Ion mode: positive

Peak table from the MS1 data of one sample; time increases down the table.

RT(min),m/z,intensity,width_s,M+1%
15.69,171.162,9.1e0,3,-
15.69,480.446,6.1e0,2,-
15.70,637.628,1.9e1,5,-
15.70,182.196,1.8e1,15,-
15.70,684.654,1.4e1,3,-
15.70,256.925,1.4e1,4,-
15.70,649.646,1.4e1,4,-
15.70,246.892,8.1e0,5,-
15.70,454.451,6.1e0,6,-
15.71,522.512,3.3e1,14,48
15.71,610.637,2.9e1,6,-
15.71,301.145,1.1e1,4,-
15.72,273.173,2.0e1,6,-
15.72,496.485,1.8e1,4,-
15.72,511.517,1.4e1,5,-
15.72,645.630,1.2e1,4,-
15.73,758.504,3.5e1,4,-
15.73,101.509,2.5e1,8,-
15.73,842.548,2.5e1,5,-
15.73,764.477,2.1e1,5,-
15.73,244.896,1.8e1,9,-
15.73,603.586,1.6e1,4,-
15.73,586.546,1.5e1,5,-
15.73,386.346,4.1e0,4,-
15.74,552.565,3.8e1,3,-
15.74,556.577,1.9e1,6,-
15.74,559.509,1.2e1,6,-
15.74,673.649,1.0e1,4,-
15.74,751.541,7.1e0,4,-
15.74,516.470,5.1e0,5,-
15.75,622.628,3.6e1,13,-
15.75,590.570,3.4e1,18,-
15.75,582.599,3.2e1,9,-
15.75,512.536,2.1e1,3,-
15.75,136.023,1.2e1,3,-
15.75,690.709,1.9e1,7,-
15.75,506.478,1.7e1,4,-
15.75,675.661,1.4e1,6,-
15.75,587.534,1.3e1,4,-
15.76,576.569,3.3e1,6,-
15.76,616.597,2.8e1,3,-
15.76,549.521,2.4e1,4,-
15.76,660.652,2.3e1,4,-
15.76,637.652,2.0e1,6,-
15.76,492.462,8.1e0,4,-
15.77,664.685,3.3e1,8,-
15.77,101.513,1.7e1,2,-
15.77,669.593,7.1e0,5,-
15.77,422.349,6.1e0,4,-
15.78,662.672,3.4e1,9,-
15.78,354.204,1.9e1,3,-
15.78,114.020,1.8e1,5,-
15.78,547.486,1.7e1,4,-
15.78,670.661,1.3e1,4,-
15.79,554.568,3.2e1,4,-
15.79,644.614,2.5e1,9,-
15.79,339.359,2.2e1,7,-
15.79,649.666,2.1e1,9,-
15.79,672.666,2.0e1,6,-
15.79,639.663,1.8e1,7,-
15.79,165.997,1.7e1,5,-
15.79,684.657,1.3e1,3,-
15.79,626.681,1.2e1,4,-
15.79,137.971,8.1e0,2,-
15.80,576.553,3.8e1,10,-
15.80,596.620,2.9e1,3,-
15.80,624.654,2.6e1,8,-
15.80,102.510,6.1e0,4,-
15.80,594.611,3.8e1,3,-
15.80,563.562,1.4e1,4,-
15.80,110.022,1.2e1,4,-
15.80,170.101,8.1e0,3,-
15.81,650.655,3.3e1,5,-
15.81,593.586,3.0e1,7,-
15.81,688.665,1.8e1,5,-
15.81,619.599,1.8e1,6,-
15.81,716.697,1.2e1,5,-
15.81,499.507,8.1e0,6,-
15.82,568.589,3.7e1,12,-
15.82,632.619,3.5e1,5,-
15.82,675.671,1.7e1,7,-
15.82,539.545,1.7e1,3,-
15.82,741.718,4.1e0,4,-
15.83,702.694,1.4e1,7,-
15.83,407.336,1.4e1,4,-
15.83,244.889,9.1e0,4,-
15.84,526.535,2.8e1,7,-
15.84,562.550,2.8e1,4,-
15.84,651.672,1.9e1,4,-
15.84,726.710,1.2e1,8,-
15.84,105.957,1.1e1,7,-
15.85,582.610,3.4e1,6,-
15.85,165.995,1.2e1,4,-
15.85,720.708,1.1e1,3,-
15.85,717.730,1.1e1,4,-
15.85,625.534,8.3e0,4,-
15.86,648.648,3.4e1,4,-
15.86,553.555,2.2e1,4,-
15.86,534.513,2.0e1,4,-
15.86,684.638,1.7e1,3,-
15.86,722.702,1.3e1,4,-
15.86,149.944,9.2e0,3,-
15.86,519.474,8.9e0,4,-
15.86,770.738,8.1e0,4,-
15.86,124.966,5.1e0,4,-
15.86,618.608,3.3e1,11,-
15.86,113.017,3.3e1,11,-
15.86,690.699,2.1e1,6,-
15.86,142.993,1.8e1,7,-
15.86,136.028,1.4e1,7,-
15.86,101.009,1.2e1,5,-
15.86,507.474,1.1e1,7,-
15.86,716.202,6.1e0,3,-
15.87,141.003,3.1e1,4,-
15.87,548.524,2.8e1,5,-
15.87,511.523,1.6e1,4,-
15.87,391.295,1.5e1,3,-
15.87,713.681,1.0e1,4,-
15.88,568.571,3.5e1,4,-
15.88,650.669,3.1e1,6,53
15.88,537.513,1.9e1,4,-
15.88,165.990,1.5e1,7,-
15.88,102.081,1.4e1,2,-
15.88,509.490,1.4e1,4,-
15.88,545.481,1.2e1,4,-
15.89,186.983,2.6e1,6,-
15.89,581.601,2.1e1,6,-
15.89,115.966,1.7e1,5,-
15.89,563.552,1.7e1,4,-
15.89,611.624,1.3e1,2,-
15.90,567.572,2.7e1,3,-
15.90,688.679,2.2e1,11,-
15.90,589.552,1.9e1,9,-
15.90,645.615,1.6e1,6,-
15.90,112.092,1.1e1,4,-
15.91,618.596,3.6e1,5,-
15.91,616.586,3.3e1,7,-
15.91,562.542,3.0e1,19,-
15.91,593.595,2.6e1,4,-
15.91,102.131,2.5e1,15,-
15.91,506.483,1.6e1,6,-
15.91,602.580,3.1e1,10,-
15.91,609.629,1.9e1,5,-
15.91,640.575,8.1e0,5,-
15.92,284.923,2.8e1,5,-
15.92,720.746,1.5e1,2,-
15.92,627.580,1.0e1,4,-
15.93,140.999,3.8e1,3,-
15.93,534.512,2.2e1,6,-
15.93,569.588,1.9e1,5,-
15.93,339.347,1.9e1,4,-
15.93,614.584,1.9e1,4,-
15.94,141.988,3.8e1,5,-
15.94,590.580,3.8e1,9,-
15.94,602.568,3.7e1,3,-
15.94,604.601,3.5e1,3,-
15.94,551.545,2.6e1,3,-
15.94,391.304,1.2e1,5,-
15.94,499.521,8.1e0,4,-
15.94,101.965,6.1e0,4,-
15.95,623.639,2.9e1,3,-
15.95,644.625,2.5e1,5,-
15.95,678.688,2.2e1,6,-
15.95,102.099,1.1e1,4,-
15.95,619.452,8.2e0,4,-
15.96,406.339,2.9e1,11,-
15.96,670.627,2.1e1,8,57
15.96,570.483,1.4e1,4,-
15.96,693.710,9.1e0,5,-
15.97,634.636,3.5e1,21,-
15.97,630.609,3.1e1,8,-
15.97,621.621,3.0e1,4,-
15.97,567.584,2.2e1,3,-
15.97,171.148,1.2e1,3,-
15.97,632.621,3.6e1,7,-
15.97,638.655,2.7e1,6,-
15.97,615.587,1.7e1,4,-
15.97,799.684,1.4e1,5,-
15.97,528.555,1.4e1,4,-
15.98,660.647,3.1e1,12,-
15.98,605.601,2.1e1,4,-
15.98,586.528,2.0e1,7,-
15.98,569.601,1.9e1,4,-
15.98,484.490,1.3e1,4,-
15.98,101.011,1.1e1,8,-
15.98,663.474,6.1e0,5,-
15.99,668.628,1.6e1,6,-
15.99,643.607,1.4e1,5,-
15.99,653.667,1.4e1,6,-
15.99,573.535,1.3e1,7,-
15.99,702.676,1.1e1,5,-
16.00,610.639,3.5e1,9,-
16.00,522.500,3.2e1,3,-
16.01,284.920,2.3e1,6,-
16.01,518.483,1.5e1,7,-
16.01,480.479,7.1e0,6,-
16.02,650.651,3.4e1,4,-
16.02,588.542,2.6e1,3,-
16.02,520.491,1.9e1,9,-
16.02,692.710,1.6e1,4,-
16.02,558.529,1.3e1,4,-
16.02,110.024,1.1e1,6,-
16.02,284.305,2.5e1,4,-
16.02,574.549,2.4e1,5,-
16.02,647.636,1.7e1,6,-
16.02,101.016,1.0e1,6,-
16.02,687.627,9.9e0,3,-
16.03,113.020,2.7e1,10,-
16.03,112.521,2.5e1,8,-
16.03,526.547,2.2e1,2,-
16.03,182.198,2.1e1,7,-
16.03,652.687,1.9e1,4,-
16.03,679.700,1.3e1,4,-
16.03,742.701,1.2e1,4,-
16.03,708.598,1.2e1,4,-
16.03,170.098,1.0e1,3,-
16.04,662.661,3.6e1,5,-
16.04,497.509,1.3e1,4,-
16.05,563.528,1.8e1,3,-
16.05,496.495,1.6e1,3,-
16.05,557.486,8.9e0,4,-
16.05,746.674,7.1e0,4,-
16.06,182.969,3.3e1,7,-
16.06,664.662,3.2e1,6,-
16.06,241.889,1.3e1,3,-
16.06,928.251,1.1e1,4,-
16.06,101.966,6.1e0,4,-
16.07,590.581,3.6e1,4,-
16.07,243.897,3.5e1,8,-
16.07,650.664,2.7e1,3,-
16.07,617.585,2.6e1,4,-
16.07,621.616,2.6e1,3,-
16.07,406.337,2.4e1,4,-
16.07,704.714,1.9e1,3,-
16.07,688.668,1.8e1,4,-
16.07,525.511,1.8e1,5,-
16.08,595.597,3.1e1,4,-
16.08,522.513,2.4e1,3,-
16.08,600.558,1.8e1,4,-
16.08,673.650,1.7e1,4,-
16.08,629.580,1.7e1,4,-
16.08,140.999,3.6e1,11,-
16.08,588.558,2.6e1,5,-
16.08,714.695,1.7e1,6,-
16.08,546.499,1.6e1,5,-
16.08,136.026,1.4e1,6,-
16.09,593.582,2.8e1,10,-
16.09,539.536,2.7e1,6,-
16.09,149.029,1.5e1,8,-
16.09,671.639,1.4e1,4,-
16.09,165.994,1.2e1,6,-
16.09,124.086,9.1e0,5,-
16.10,591.573,2.3e1,12,-
16.10,100.014,2.1e1,15,-
16.10,537.527,1.9e1,3,-
16.10,542.571,1.6e1,5,-
16.10,157.085,8.6e0,4,-
16.10,100.078,7.9e0,5,-
16.11,634.643,3.6e1,4,61
16.11,690.685,2.7e1,4,-
16.11,609.634,2.1e1,4,-
16.11,413.279,2.0e1,4,-
16.11,561.525,1.7e1,5,-
16.11,794.744,1.4e1,3,-
16.11,928.282,9.1e0,4,-
16.11,627.577,9.1e0,3,-
16.11,748.791,6.1e0,4,-
16.12,510.509,2.8e1,4,-
16.12,549.522,2.0e1,7,-
16.12,217.115,1.3e1,6,-
16.13,623.623,2.2e1,4,-
16.13,497.488,1.1e1,5,-
16.13,744.691,6.1e0,5,-
16.13,590.572,3.6e1,6,-
16.13,632.612,3.3e1,6,-
16.13,558.517,1.7e1,9,-
16.13,101.509,1.2e1,7,-
16.13,771.771,6.1e0,6,-
16.14,523.488,1.9e1,4,-
16.14,639.665,1.8e1,6,-
16.14,508.488,1.7e1,3,-
16.15,646.625,2.7e1,4,-
16.15,102.131,2.6e1,4,-
16.15,551.546,2.0e1,4,-
16.15,520.494,1.9e1,9,-
16.15,756.708,1.1e1,5,-
16.15,138.992,7.4e0,4,-
16.15,183.965,4.1e0,5,-
16.16,634.630,3.1e1,4,-
16.16,103.960,2.8e1,22,-
16.16,579.570,2.7e1,7,-
16.16,628.594,2.1e1,5,-
16.16,466.443,9.8e0,7,-
16.16,110.021,8.1e0,8,-
16.16,190.910,7.1e0,4,-
16.17,182.193,2.6e1,16,-
16.17,647.624,2.4e1,5,-
16.17,319.306,2.3e1,5,-
16.17,715.209,1.5e1,6,-
16.17,744.691,6.1e0,5,-
16.18,550.535,3.8e1,6,-
16.18,574.543,2.5e1,3,-
16.18,223.993,2.2e1,12,-
16.18,668.626,1.6e1,7,-
16.18,250.187,1.3e1,4,-
16.18,598.631,1.2e1,4,-
16.18,627.660,6.6e0,5,-
16.19,522.511,2.4e1,4,-
16.19,100.013,1.3e1,11,-
16.19,540.552,3.1e1,15,-
16.19,630.596,2.7e1,5,-
16.19,635.633,2.3e1,4,-
16.19,525.531,1.8e1,5,-
16.19,105.958,1.5e1,5,-
16.20,648.643,3.6e1,4,-
16.20,664.675,3.3e1,4,-
16.20,595.601,2.9e1,7,-
16.20,526.531,2.7e1,6,-
16.20,602.580,2.5e1,4,-
16.20,577.547,2.4e1,5,-
16.20,678.690,2.2e1,6,-
16.20,113.016,1.7e1,10,-
16.20,726.694,1.1e1,4,-
16.20,731.631,7.1e0,4,-
16.21,633.625,2.1e1,4,-
16.21,508.499,2.0e1,3,-
16.21,652.676,2.0e1,5,-
16.21,112.517,1.5e1,10,-
16.21,542.576,1.2e1,4,-
16.21,138.977,8.1e0,4,-
16.21,129.994,8.1e0,7,-
16.22,622.627,3.8e1,7,-
16.22,576.546,3.4e1,6,-
16.22,510.499,2.8e1,5,-
16.22,406.339,2.5e1,3,-
16.22,655.610,1.8e1,3,-
16.22,498.523,1.4e1,4,-
16.22,820.733,1.3e1,4,-
16.22,643.582,1.2e1,4,-
16.23,576.559,3.4e1,12,-
16.23,607.607,2.7e1,5,-
16.23,539.536,2.1e1,4,-
16.23,112.110,1.4e1,3,-
16.24,662.669,2.8e1,7,-
16.24,639.644,2.3e1,3,-
16.24,391.297,1.6e1,5,-
16.24,215.132,1.5e1,4,-
16.24,673.674,1.4e1,5,-
16.24,570.622,1.3e1,5,-
16.24,724.709,1.2e1,6,-
16.24,568.587,3.6e1,14,-
16.24,578.581,3.5e1,3,-
16.24,642.211,3.1e1,4,-
16.24,650.670,2.9e1,5,-
16.24,524.526,2.7e1,8,-
16.24,575.560,1.8e1,3,-
16.24,506.473,1.4e1,4,-
16.24,147.941,1.1e1,13,-
16.24,115.966,1.1e1,4,-
16.24,157.088,8.1e0,3,-
16.25,648.657,3.4e1,4,-
16.25,243.891,3.1e1,3,-
16.25,593.592,2.5e1,4,-
16.25,635.150,2.4e1,5,-
16.25,534.521,2.3e1,4,-
16.25,539.549,1.7e1,3,-
16.26,562.539,2.8e1,4,-
16.27,522.507,2.0e1,3,-
16.27,494.482,1.2e1,3,-
16.27,466.437,1.0e1,7,-
16.28,636.654,3.5e1,14,-
16.28,603.572,2.4e1,4,-
16.28,140.995,2.3e1,5,-
16.29,690.685,2.5e1,5,-
16.29,141.989,2.2e1,5,-
16.29,670.634,1.9e1,5,-
16.29,628.576,1.7e1,4,-
16.29,700.669,1.2e1,3,-
16.30,524.519,2.5e1,5,-
16.30,575.543,1.7e1,3,-
16.30,513.539,1.3e1,6,-
16.30,594.595,3.7e1,4,-
16.30,538.541,3.3e1,4,-
16.30,660.637,2.5e1,8,-
16.30,536.519,2.4e1,6,-
16.30,599.518,1.1e1,5,-
16.31,590.572,3.4e1,11,-
16.31,532.482,1.8e1,5,-
16.31,149.031,1.7e1,5,-
16.31,186.988,1.5e1,5,-
16.31,284.923,1.4e1,7,-
16.31,145.961,1.4e1,3,-
16.31,639.585,1.2e1,5,-
16.31,112.090,1.1e1,3,-
16.31,165.993,6.1e0,5,-
16.32,632.617,3.6e1,3,-
16.32,576.550,3.0e1,3,-
16.32,588.561,2.7e1,4,-
16.32,652.686,2.4e1,9,-
16.32,674.659,2.3e1,3,-
